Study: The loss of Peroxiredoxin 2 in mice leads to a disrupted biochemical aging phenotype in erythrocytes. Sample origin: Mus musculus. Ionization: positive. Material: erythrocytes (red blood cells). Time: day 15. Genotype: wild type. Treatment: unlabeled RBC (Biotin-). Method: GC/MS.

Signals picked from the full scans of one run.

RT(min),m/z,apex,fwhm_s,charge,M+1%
4.16,51.1,8.5e4,1,-,-
4.16,189.5,6.6e4,2,-,-
4.17,205.8,6.1e4,3,-,-
4.18,355.2,6.3e4,1,-,-
4.18,75.9,1.2e5,2,-,-
4.18,133.1,1.1e5,8,-,-
4.19,116.2,1.0e5,1,-,-
4.20,146.0,7.8e4,4,-,-
4.20,221.2,6.4e4,3,-,-
4.20,225.1,2.2e5,1,-,-
4.20,318.1,2.3e5,1,1,17
4.22,71.7,1.9e5,2,-,-
4.22,100.1,1.0e5,1,-,-
4.22,84.0,7.9e4,3,-,-
4.22,115.0,2.2e5,1,-,-
4.22,58.1,1.9e5,1,-,-
4.22,131.1,1.5e5,1,-,-
4.22,188.4,1.1e5,1,-,-
4.22,174.1,7.5e4,1,-,-
4.22,85.4,1.0e5,2,-,-
4.22,57.1,8.3e4,2,-,-
4.22,71.0,8.2e4,1,-,-
4.22,70.0,7.7e4,2,-,-
4.22,84.4,7.4e4,1,-,-
4.23,130.1,7.4e4,2,-,-
4.24,172.2,1.1e5,1,-,-
4.25,145.6,6.4e4,4,-,-
4.26,66.1,7.0e4,1,-,-
4.26,280.8,9.0e4,2,-,-
4.26,52.1,7.0e4,1,-,-
4.27,96.0,8.2e4,4,-,-
4.27,187.6,9.3e4,1,-,-
4.29,120.2,8.1e4,2,-,-
4.29,78.2,6.5e4,2,-,-
4.30,84.1,7.2e4,2,-,-
4.30,57.1,1.7e5,1,-,-
4.30,116.0,7.7e4,2,-,-
4.32,208.1,3.3e5,2,-,-
4.32,209.1,1.5e5,2,-,-
4.32,132.8,8.8e4,2,-,-
